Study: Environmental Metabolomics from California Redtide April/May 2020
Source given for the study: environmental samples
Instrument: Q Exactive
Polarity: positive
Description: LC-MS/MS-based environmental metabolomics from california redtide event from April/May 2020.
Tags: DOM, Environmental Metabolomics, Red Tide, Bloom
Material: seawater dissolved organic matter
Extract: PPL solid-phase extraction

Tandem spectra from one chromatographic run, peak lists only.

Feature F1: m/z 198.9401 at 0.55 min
strong (>30%): 84.9603 128.0194
medium (5-30%): 102.9707 181.9658 100.0248 120.9811 186.9843 180.9821 110.0090 146.0299 105.0037 130.0167 196.9930 129.0205 101.0255 173.9767 193.9722 86.9932
weak (<5%): 190.9709 125.0029 82.0143 188.9555

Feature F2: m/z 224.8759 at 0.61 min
strong (>30%): 164.9205
medium (5-30%): 156.9542 166.9154

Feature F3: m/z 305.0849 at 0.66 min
strong (>30%): 305.0840 80.9484 82.9455
medium (5-30%): 173.0784 201.0734 187.0577
weak (<5%): 261.1517 245.1007 86.0970 287.0728 273.0581 129.1025 84.0813

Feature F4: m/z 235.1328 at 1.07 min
strong (>30%): 235.1301 113.0600 123.0807
medium (5-30%): 135.0805
weak (<5%): 217.0943 99.0445 217.1200 85.0653

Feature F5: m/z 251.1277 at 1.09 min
strong (>30%): 251.1267 123.0806
medium (5-30%): 101.0601 193.0858
weak (<5%): 122.0728 205.1215 233.1172 162.1038 129.0549 191.1059 95.0496 163.1118 135.0806 147.0805

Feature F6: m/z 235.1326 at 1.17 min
strong (>30%): 235.1302 113.0600 123.0806
medium (5-30%): 135.0805
weak (<5%): 217.0950 175.1117 217.1204

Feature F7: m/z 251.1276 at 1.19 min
strong (>30%): 251.1264 123.0806
medium (5-30%): 101.0601 193.0857
weak (<5%): 205.1216 122.0726 162.1039 95.0496 233.1165 129.0548 135.0804 191.1059 163.1118 193.1221 147.0804 86.0968 129.0911 233.0905 111.0441 111.0811

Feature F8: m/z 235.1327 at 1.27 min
strong (>30%): 235.1302 113.0600 123.0807
medium (5-30%): 217.0947 135.0803

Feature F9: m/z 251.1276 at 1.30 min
strong (>30%): 251.1261 123.0807
medium (5-30%): 101.0602 193.0859 205.1220
weak (<5%): 122.0728 129.0549 95.0496 233.1164 135.0808 162.1039 193.1220 191.1056 147.0806 111.0807 233.1525 163.1117 120.0812 233.0912 119.0856 149.0964 111.0442 83.0499 129.0910 86.0970

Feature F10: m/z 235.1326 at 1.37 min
strong (>30%): 235.1301 113.0600 123.0807
medium (5-30%): 217.0946

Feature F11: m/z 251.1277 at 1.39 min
strong (>30%): 251.1264 123.0806
medium (5-30%): 101.0601 193.0860
weak (<5%): 205.1218 122.0729 233.1165 129.0548 95.0496 162.1036 191.1062 135.0806 163.1115 147.0802 193.1223 111.0442 111.0807

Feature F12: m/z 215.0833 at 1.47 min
strong (>30%): 123.0806 215.0836
medium (5-30%): 93.0106
weak (<5%): 86.0970

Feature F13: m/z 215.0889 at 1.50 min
strong (>30%): 123.0806
medium (5-30%): 93.0106

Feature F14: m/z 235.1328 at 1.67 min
strong (>30%): 235.1297 113.0600 123.0806
medium (5-30%): 217.0942 135.0805
weak (<5%): 99.0445 217.1197 137.0963

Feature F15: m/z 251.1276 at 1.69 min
strong (>30%): 251.1258 123.0807
medium (5-30%): 101.0602 193.0859 205.1211
weak (<5%): 162.1040 95.0497 122.0729 233.1175 163.1118 129.0912 147.0804 193.1220 111.0810 146.0601 233.1298 135.0805 191.1057 129.0549 233.1544 115.0757 86.0969 149.0961 120.0810 107.0860 207.1381 105.0701 145.1009 111.0446 93.0704 125.0601 97.0651 173.1325 177.0908 109.0653 83.0498

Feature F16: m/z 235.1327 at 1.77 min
strong (>30%): 235.1296 113.0601 123.0807
medium (5-30%): 217.0941 135.0806
weak (<5%): 99.0446 217.1191 137.0965

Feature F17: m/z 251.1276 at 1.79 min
strong (>30%): 251.1250 123.0807
medium (5-30%): 101.0601 95.0497 193.0857 146.0602 162.1037 205.1209
weak (<5%): 233.1180 135.0806 111.0809 129.0912 163.1118 122.0727 115.0757 233.1289 193.1222 86.0970 129.0549 191.1059 149.0965 111.0445 233.1545 233.0921 147.0807 95.0860 109.0652 93.0705 107.0860 177.0901 207.1364 125.0602 145.1013 161.0958 113.0602 173.1328

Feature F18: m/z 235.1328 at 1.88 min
strong (>30%): 235.1297 113.0600 123.0806
medium (5-30%): 135.0806 217.0943
weak (<5%): 217.1196

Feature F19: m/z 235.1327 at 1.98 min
strong (>30%): 235.1295 113.0600 123.0806
medium (5-30%): 217.0941
weak (<5%): 135.0804 217.1196

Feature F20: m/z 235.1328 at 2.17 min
strong (>30%): 235.1303 113.0600 123.0806
medium (5-30%): 217.0983

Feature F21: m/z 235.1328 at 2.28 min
strong (>30%): 113.0601 235.1301 123.0807
medium (5-30%): 217.0945

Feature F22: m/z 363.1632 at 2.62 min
strong (>30%): 363.1601 217.1047
medium (5-30%): 345.1057
weak (<5%): 345.1440 206.1174 86.0971 84.0814 299.1024

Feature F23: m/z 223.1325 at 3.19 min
strong (>30%): 149.0961 223.1299 163.1117
medium (5-30%): 89.0602 205.1227 135.0805 177.1268 123.0807 121.1014 177.0902 107.0859 165.0908 145.1012 159.1167 93.0704 121.0651 163.0751 205.0999 119.0857 131.0858 187.1113
weak (<5%): 109.0652 95.0496 135.1171 103.0758 105.0702 85.0290 91.0546 86.0970 161.0959

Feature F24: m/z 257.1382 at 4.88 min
strong (>30%): 193.1222 113.0599 111.0807 111.0443 221.1170 101.0600 175.1116 151.1117 181.0858 239.1275 123.0806 109.0651 179.1066 211.1325 161.0960 147.1167 107.0858 133.1012
medium (5-30%): 203.1066 189.0908 137.0961 135.0804 97.0652 95.0859 109.1014 119.0856 139.0753 99.0444 121.1013 93.0703 165.0909 123.1169 81.0704 165.1273 105.0702 145.1010

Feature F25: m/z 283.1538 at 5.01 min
strong (>30%): 123.0806 283.1522 97.0652 163.1117 265.1434 109.0651 111.0443 113.0600 165.0911 247.1329 205.1222 111.0807 93.0704
medium (5-30%): 121.1014 137.0961 179.1066 219.1018 95.0860 159.1169 107.0859 125.0599 135.0804 149.0961 139.0754 207.1016 209.0807 119.0857 177.0911 183.1017 225.1117 265.1071 223.1318 187.1117 89.0602 161.0959 99.0445

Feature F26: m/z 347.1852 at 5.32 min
strong (>30%): 329.1751 347.1896 157.1012 311.1641 203.1068 283.1692 191.0701 269.1538 149.0598 123.0807 97.0653 101.0601 301.1799 109.0652 145.1012 173.1326 287.1644 109.1016 273.1125
medium (5-30%): 133.1014 119.0858 209.0805 265.1588 135.0806 163.1118 129.0548 107.0859 111.0808 293.1531 99.0444 121.1015 95.0860 137.0963 93.0704 219.0652 185.0964

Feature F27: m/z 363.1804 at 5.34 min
strong (>30%): 173.0961 327.1591 363.1857 345.1700 285.1483 299.1638 191.0703 149.0598 161.0961 281.1534 101.0602
medium (5-30%): 309.1487 149.0962 189.1272 201.0911 239.1430 97.0652 163.0753 317.1747 215.1065 219.1011 123.0806 137.0961 267.1378 135.0805 83.0497 93.0704 257.1537 121.0651 109.0652 119.0857 271.0970 129.0548 133.1012 139.0754 145.1012

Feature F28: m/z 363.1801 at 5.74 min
strong (>30%): 303.1590 345.1696 363.1790 191.0703
medium (5-30%): 261.1483 287.1277 285.1481 219.1011 259.1327 327.1591 149.0597 83.0861 97.0653 107.0859 233.1173 257.1537 261.1123 299.1640 123.0807 151.0754 149.0962 111.0808 109.0651 245.1170 219.0659 163.0755 95.0860 135.0805 275.1633 217.1223 317.1746 277.1440 105.0703 119.0857 267.1376 173.0959

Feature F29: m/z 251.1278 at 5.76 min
strong (>30%): 167.1066 209.1172 251.1260 149.0961 111.0443 191.1064 123.0806
medium (5-30%): 233.1169 121.1014 163.1117 205.1223 153.0546 151.0754 109.0651 139.1117 107.0859 173.0961 145.1012 123.1170 135.0804 233.1527 131.0856 187.1118 125.0599 97.0652 193.0858 119.0857 173.1324 159.1168 147.0804 175.1116 133.1012 95.0496 93.0704 191.1429 177.0910

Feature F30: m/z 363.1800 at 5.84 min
strong (>30%): 303.1589 363.1789 345.1697 191.0702
medium (5-30%): 327.1590 285.1485 299.1639 287.1279 261.1478 123.0806 257.1534 219.1009 97.0653 107.0859 109.0652 281.1532 149.0961 151.0753 95.0860 149.0597 119.0858 261.1116 259.1328 233.1169 111.0807 135.0805 83.0861 217.1224 161.0961 317.1749 275.1628 81.0705 345.1328 93.0704 145.1012 163.0754
